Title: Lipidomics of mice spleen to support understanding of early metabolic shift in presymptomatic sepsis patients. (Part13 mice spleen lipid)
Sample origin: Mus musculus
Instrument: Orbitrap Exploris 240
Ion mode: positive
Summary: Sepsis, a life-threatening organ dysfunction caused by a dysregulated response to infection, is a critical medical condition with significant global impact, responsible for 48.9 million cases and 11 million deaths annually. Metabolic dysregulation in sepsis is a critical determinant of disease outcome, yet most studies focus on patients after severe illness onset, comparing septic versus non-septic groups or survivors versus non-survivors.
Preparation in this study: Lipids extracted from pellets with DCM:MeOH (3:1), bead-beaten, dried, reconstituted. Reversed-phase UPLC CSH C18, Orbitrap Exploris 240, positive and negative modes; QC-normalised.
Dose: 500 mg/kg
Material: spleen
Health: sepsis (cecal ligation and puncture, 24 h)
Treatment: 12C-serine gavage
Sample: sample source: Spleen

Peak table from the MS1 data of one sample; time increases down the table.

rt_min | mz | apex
8.04 | 815.214 | 1.5e6
8.04 | 938.286 | 1.0e6
8.04 | 285.010 | 7.6e5
8.04 | 308.026 | 6.1e5
8.04 | 438.379 | 3.3e5
8.04 | 281.051 | 2.9e5
8.04 | 304.300 | 2.7e5
8.05 | 231.071 | 5.1e5
8.05 | 839.627 | 4.6e5
8.05 | 445.120 | 4.2e5
8.05 | 1024.341 | 4.0e5
8.05 | 288.922 | 3.3e5
8.05 | 214.918 | 3.3e5
8.05 | 227.022 | 3.2e5
8.05 | 231.820 | 2.3e5
8.06 | 925.393 | 1.9e6
8.06 | 743.174 | 1.9e6
8.06 | 355.070 | 1.9e6
8.06 | 925.367 | 1.5e6
8.06 | 268.978 | 1.2e6
8.06 | 299.062 | 1.1e6
8.06 | 203.086 | 1.1e6
8.06 | 225.043 | 6.2e5
8.06 | 971.313 | 5.7e5
8.06 | 429.089 | 5.4e5
8.06 | 360.029 | 5.0e5
8.06 | 223.064 | 3.7e5
8.06 | 227.450 | 3.3e5
8.06 | 702.213 | 3.3e5
8.06 | 996.308 | 2.9e5
8.06 | 432.280 | 2.7e5
8.06 | 231.564 | 2.6e5
8.06 | 368.425 | 2.5e5
8.06 | 496.421 | 2.4e5
8.07 | 965.297 | 1.6e6
8.07 | 653.125 | 9.4e5
8.07 | 878.282 | 9.2e5
8.07 | 371.101 | 8.1e5
8.07 | 925.427 | 7.9e5
8.07 | 834.225 | 6.8e5
8.07 | 654.125 | 6.5e5
8.07 | 833.225 | 6.2e5
8.07 | 747.172 | 4.5e5
8.07 | 906.314 | 4.1e5
8.07 | 231.570 | 3.5e5
8.07 | 892.296 | 3.0e5
8.08 | 746.174 | 5.7e5
8.08 | 1025.340 | 4.2e5
8.09 | 788.516 | 9.8e5
8.09 | 804.489 | 4.1e5
8.09 | 396.420 | 2.6e5
8.09 | 239.149 | 2.6e5
8.10 | 906.607 | 5.5e5
8.10 | 810.500 | 2.6e5
8.11 | 837.565 | 3.6e5
8.11 | 733.556 | 3.1e5
8.13 | 796.584 | 1.1e6
8.14 | 580.493 | 3.6e5
8.14 | 836.609 | 2.3e5
8.15 | 791.571 | 5.6e5
8.15 | 636.556 | 3.8e5
8.15 | 476.306 | 2.0e5
8.16 | 745.153 | 3.7e5
8.16 | 716.556 | 2.7e5
8.16 | 937.571 | 2.1e5
8.17 | 692.559 | 2.1e6
8.17 | 873.160 | 1.8e6
8.18 | 857.185 | 1.9e6
8.18 | 866.245 | 3.3e5
8.19 | 817.192 | 1.6e6
8.19 | 913.291 | 4.3e5
8.19 | 556.442 | 2.5e5
8.19 | 751.600 | 2.2e5
8.19 | 484.384 | 2.2e5
8.19 | 746.156 | 2.1e5
8.20 | 738.505 | 6.0e5
8.20 | 833.587 | 3.5e5
8.20 | 841.591 | 3.1e5
8.20 | 784.491 | 2.6e5
8.20 | 694.565 | 2.3e5
8.21 | 878.243 | 3.3e5
8.22 | 788.556 | 5.8e5
8.22 | 647.458 | 3.5e5
8.23 | 792.554 | 9.8e5
8.23 | 787.595 | 9.8e5
8.23 | 832.581 | 7.0e5
8.23 | 813.610 | 4.8e5
8.23 | 840.587 | 4.7e5
8.23 | 1165.138 | 4.0e5
8.23 | 1221.200 | 2.5e5
8.25 | 806.567 | 1.7e6
8.25 | 822.539 | 4.5e5
8.25 | 1164.137 | 3.3e5
8.25 | 730.539 | 2.2e5
8.25 | 1194.167 | 2.2e5
8.27 | 741.195 | 8.2e5
8.27 | 1222.200 | 2.5e5
8.27 | 820.278 | 2.4e5
8.28 | 804.264 | 8.5e5
8.28 | 818.279 | 3.9e5
8.28 | 236.168 | 2.5e5
8.28 | 1220.199 | 2.1e5
8.29 | 770.510 | 1.6e6
8.29 | 821.617 | 6.0e5
8.29 | 1496.047 | 2.1e5
8.30 | 786.477 | 6.7e5
8.30 | 371.241 | 4.6e5
8.30 | 854.461 | 3.5e5
8.30 | 792.493 | 3.5e5
8.30 | 1104.171 | 2.6e5
8.31 | 819.280 | 3.1e5
8.32 | 910.218 | 5.3e5
8.33 | 506.493 | 2.8e5
8.34 | 524.504 | 3.6e5
8.35 | 700.235 | 9.2e5
8.35 | 701.235 | 7.3e5
8.35 | 860.617 | 4.9e5
8.35 | 546.486 | 2.7e5
8.45 | 778.538 | 5.4e5
8.45 | 838.560 | 5.3e5
8.46 | 814.560 | 1.8e6
8.46 | 792.553 | 1.5e6
8.48 | 638.270 | 7.5e5
8.48 | 764.521 | 3.5e5
8.51 | 796.527 | 3.5e5
8.56 | 844.622 | 2.4e5
8.58 | 596.169 | 1.4e6
8.60 | 818.567 | 2.2e5
8.61 | 822.600 | 5.2e5
8.61 | 734.527 | 2.8e5
8.62 | 779.614 | 4.1e5
8.62 | 390.311 | 2.0e5
8.63 | 724.528 | 3.8e5
8.66 | 742.575 | 5.0e5
8.68 | 1010.216 | 5.4e5
8.69 | 954.153 | 1.2e6
8.69 | 790.572 | 5.5e5
8.69 | 996.200 | 2.9e5
8.69 | 910.218 | 2.6e5
8.70 | 997.201 | 3.1e5
8.70 | 282.905 | 2.4e5
8.70 | 912.217 | 2.2e5
8.71 | 750.543 | 1.2e6
8.71 | 982.185 | 6.7e5
8.71 | 875.182 | 2.1e5
8.72 | 700.235 | 7.2e5
8.73 | 853.231 | 2.0e5
8.74 | 911.218 | 2.4e5
8.79 | 711.566 | 4.5e5
8.83 | 766.537 | 1.2e6
8.83 | 932.623 | 2.7e5
8.85 | 878.559 | 2.6e5
8.89 | 742.538 | 1.5e6
8.90 | 794.530 | 2.2e5
8.91 | 800.559 | 5.5e5
8.92 | 816.588 | 2.1e6
8.92 | 711.495 | 3.2e5
8.93 | 1134.201 | 2.8e5
8.94 | 797.616 | 1.7e6
8.94 | 706.540 | 3.7e5
8.94 | 1109.170 | 2.9e5
8.94 | 632.525 | 2.9e5
8.94 | 769.497 | 2.8e5
8.94 | 1132.201 | 2.3e5
8.95 | 1104.170 | 1.5e6
8.95 | 830.463 | 5.1e5
8.95 | 1163.232 | 4.5e5
8.95 | 808.480 | 4.0e5
8.95 | 818.598 | 3.8e5
8.95 | 727.473 | 3.5e5
8.95 | 653.454 | 2.9e5
8.95 | 637.480 | 2.7e5
8.95 | 236.168 | 2.4e5
8.96 | 886.632 | 1.3e6
8.96 | 1448.048 | 1.1e6
8.97 | 762.477 | 9.9e5
8.97 | 371.241 | 5.6e5
8.97 | 799.603 | 5.5e5
8.97 | 892.432 | 2.3e5
8.98 | 1105.171 | 1.5e6
8.98 | 832.584 | 1.5e6
8.98 | 1160.232 | 6.3e5
8.98 | 768.494 | 6.1e5
8.98 | 822.630 | 5.7e5
8.98 | 1164.230 | 2.5e5
8.98 | 842.606 | 2.5e5
8.98 | 744.003 | 2.4e5
9.00 | 848.557 | 3.4e5
9.00 | 831.465 | 2.3e5
9.01 | 1133.202 | 3.6e5
9.02 | 753.586 | 1.0e6
9.03 | 766.573 | 1.1e6
9.04 | 891.212 | 9.8e5
9.04 | 954.283 | 5.0e5
9.04 | 1475.067 | 2.7e5
9.05 | 798.599 | 1.1e6
9.05 | 982.312 | 4.9e5
9.05 | 873.561 | 2.4e5
9.05 | 1103.265 | 2.1e5
9.05 | 702.213 | 2.0e5
9.06 | 856.583 | 1.4e6
9.06 | 1046.205 | 8.5e5
9.06 | 767.577 | 5.4e5
9.06 | 748.518 | 4.7e5
9.06 | 242.121 | 2.9e5
9.06 | 909.227 | 2.9e5
9.07 | 714.250 | 7.6e5
9.07 | 893.212 | 7.5e5
9.07 | 1474.063 | 3.4e5
9.07 | 526.431 | 2.7e5
9.08 | 926.250 | 1.3e6
9.08 | 1458.088 | 1.1e6
9.08 | 928.249 | 9.7e5
9.08 | 910.221 | 4.2e5
9.08 | 793.624 | 2.5e5
9.08 | 600.466 | 2.0e5
9.09 | 834.497 | 5.1e5
9.09 | 892.536 | 4.3e5
9.09 | 823.634 | 3.6e5
9.09 | 227.450 | 3.4e5
9.11 | 1044.203 | 1.0e6
9.11 | 792.554 | 8.1e5
9.12 | 734.457 | 1.9e6
9.12 | 860.615 | 1.3e6
9.12 | 1121.330 | 7.6e5
9.12 | 886.511 | 6.4e5
9.12 | 814.513 | 5.2e5
9.12 | 1128.815 | 4.5e5
9.12 | 788.489 | 3.4e5
9.12 | 396.332 | 2.6e5
9.12 | 440.359 | 2.2e5
9.13 | 768.552 | 1.4e6
9.13 | 774.526 | 1.4e6
9.13 | 807.661 | 7.6e5
9.13 | 761.534 | 5.6e5
9.13 | 1047.200 | 5.2e5
9.13 | 1479.123 | 3.7e5
9.13 | 1157.787 | 3.6e5
9.13 | 788.537 | 3.4e5
9.14 | 918.524 | 8.7e5
9.14 | 388.254 | 2.5e5
9.14 | 228.105 | 2.5e5
9.15 | 1484.104 | 2.2e6
9.15 | 745.558 | 1.9e6
9.15 | 754.046 | 1.3e6
9.15 | 1112.338 | 8.6e5
9.15 | 1121.831 | 7.2e5
9.15 | 1147.830 | 6.2e5
9.15 | 1123.331 | 5.2e5
9.15 | 1162.807 | 4.8e5
9.15 | 1128.312 | 4.7e5
9.15 | 751.591 | 3.7e5
9.15 | 894.549 | 3.4e5
9.15 | 732.561 | 3.2e5
9.15 | 730.542 | 2.8e5
9.16 | 1120.321 | 1.0e6
9.16 | 1146.328 | 9.6e5
9.16 | 861.620 | 9.0e5
9.16 | 787.539 | 6.4e5
9.16 | 1154.317 | 3.8e5
9.17 | 818.524 | 1.8e6
9.17 | 824.543 | 1.2e6
9.17 | 203.086 | 1.1e6
9.17 | 1490.114 | 8.4e5
9.17 | 1488.109 | 5.3e5
9.17 | 747.062 | 4.6e5
9.17 | 793.626 | 4.5e5
9.17 | 1131.824 | 4.1e5
9.17 | 803.549 | 3.2e5
9.17 | 424.363 | 2.1e5
9.18 | 757.053 | 1.4e6
9.18 | 792.588 | 7.7e5
9.18 | 762.544 | 5.5e5
9.18 | 775.531 | 5.1e5
9.18 | 961.528 | 3.9e5
9.18 | 854.516 | 3.7e5
9.18 | 526.432 | 3.0e5
9.18 | 426.343 | 2.8e5
9.19 | 1146.834 | 1.1e6
9.19 | 759.568 | 9.7e5
9.19 | 386.762 | 9.2e5
9.19 | 890.529 | 7.1e5
9.19 | 841.527 | 6.3e5
9.19 | 893.540 | 5.9e5
9.19 | 858.601 | 4.3e5
9.20 | 838.625 | 8.4e5
9.20 | 780.555 | 5.2e5
9.20 | 862.553 | 3.4e5
9.21 | 490.425 | 1.4e6
9.23 | 546.488 | 7.7e5
9.23 | 532.473 | 3.5e5
9.23 | 793.588 | 3.4e5
9.23 | 802.542 | 2.5e5
9.24 | 473.399 | 6.1e5
9.24 | 763.549 | 2.3e5
9.24 | 350.254 | 2.1e5
9.25 | 518.457 | 6.7e5
9.25 | 594.242 | 4.4e5
9.26 | 595.246 | 2.8e5
9.26 | 848.515 | 2.0e5
9.30 | 1194.818 | 9.1e5
9.31 | 1236.856 | 2.1e5
9.31 | 766.547 | 2.1e5
9.32 | 563.466 | 2.1e5
9.33 | 1215.746 | 6.1e5
9.33 | 1199.772 | 3.0e5
9.35 | 1222.848 | 3.3e5
9.36 | 777.561 | 7.1e5
9.36 | 770.062 | 2.4e5
9.39 | 761.239 | 4.1e5
9.39 | 228.105 | 2.3e5
9.39 | 902.515 | 2.3e5
9.40 | 706.574 | 1.5e6
9.40 | 916.549 | 6.2e5
9.40 | 845.540 | 5.0e5
9.40 | 760.238 | 4.9e5
9.40 | 819.635 | 4.6e5
9.40 | 840.527 | 3.3e5
9.40 | 1151.860 | 2.2e5
9.40 | 815.561 | 2.2e5
9.41 | 783.067 | 8.2e5
9.41 | 912.528 | 5.1e5
9.41 | 835.222 | 4.6e5
9.41 | 836.218 | 4.3e5
9.41 | 762.236 | 3.3e5
9.41 | 1159.348 | 2.9e5
9.41 | 918.545 | 2.3e5
9.41 | 759.071 | 2.0e5
9.42 | 399.770 | 5.6e5
9.42 | 818.641 | 4.4e5
9.42 | 833.672 | 4.2e5
9.42 | 1185.857 | 3.5e5
9.42 | 814.555 | 2.3e5
9.42 | 722.508 | 2.0e5
9.43 | 726.543 | 1.8e6
9.43 | 779.560 | 4.7e5
9.43 | 919.557 | 4.1e5
9.43 | 702.534 | 3.9e5
9.43 | 708.580 | 2.1e5
9.44 | 834.219 | 6.1e5
9.44 | 867.544 | 5.2e5
9.44 | 880.533 | 2.8e5
9.44 | 987.546 | 2.3e5
9.44 | 846.543 | 2.1e5
9.45 | 844.537 | 1.1e6
9.45 | 761.496 | 8.7e5
9.45 | 850.556 | 7.7e5
9.45 | 944.539 | 4.8e5
9.45 | 798.599 | 4.5e5
9.45 | 917.551 | 3.1e5
9.45 | 1159.849 | 2.8e5
9.45 | 400.272 | 2.7e5
9.45 | 1185.352 | 2.2e5
9.45 | 828.555 | 2.1e5
9.45 | 804.622 | 2.0e5
9.46 | 757.621 | 7.9e5
9.46 | 771.573 | 5.7e5
9.46 | 1186.355 | 2.6e5
9.46 | 861.520 | 2.2e5
9.46 | 1162.234 | 2.0e5
9.48 | 760.467 | 8.0e5
9.48 | 1104.172 | 6.3e5
9.48 | 682.542 | 5.2e5
9.48 | 687.497 | 3.5e5
9.48 | 813.550 | 3.2e5
9.48 | 731.542 | 3.1e5
9.48 | 242.121 | 2.5e5
9.48 | 834.678 | 2.3e5
9.48 | 464.748 | 2.3e5
9.49 | 865.267 | 2.7e5
9.49 | 852.247 | 2.5e5
9.49 | 839.210 | 2.4e5
9.50 | 703.468 | 3.1e5
9.50 | 980.516 | 2.9e5
9.51 | 860.329 | 5.5e5
9.51 | 730.539 | 4.2e5
9.51 | 974.498 | 2.0e5
9.52 | 892.215 | 5.4e5
9.52 | 299.062 | 2.3e5
9.52 | 845.291 | 2.3e5
9.53 | 846.311 | 1.8e6
9.53 | 891.210 | 5.0e5
9.53 | 801.160 | 3.9e5
9.53 | 690.263 | 3.5e5
9.53 | 864.265 | 3.4e5
9.53 | 742.195 | 3.3e5
9.53 | 968.294 | 3.1e5
9.53 | 866.268 | 2.5e5
9.53 | 355.070 | 2.3e5
9.54 | 926.251 | 1.8e6
9.54 | 783.638 | 1.5e6
9.54 | 982.311 | 8.6e5
9.54 | 874.343 | 7.3e5
9.54 | 954.282 | 6.4e5
9.54 | 899.183 | 6.4e5
9.54 | 741.194 | 3.6e5
9.54 | 802.162 | 3.2e5
9.54 | 819.179 | 2.8e5
9.55 | 859.306 | 2.6e5
9.55 | 917.115 | 2.1e5
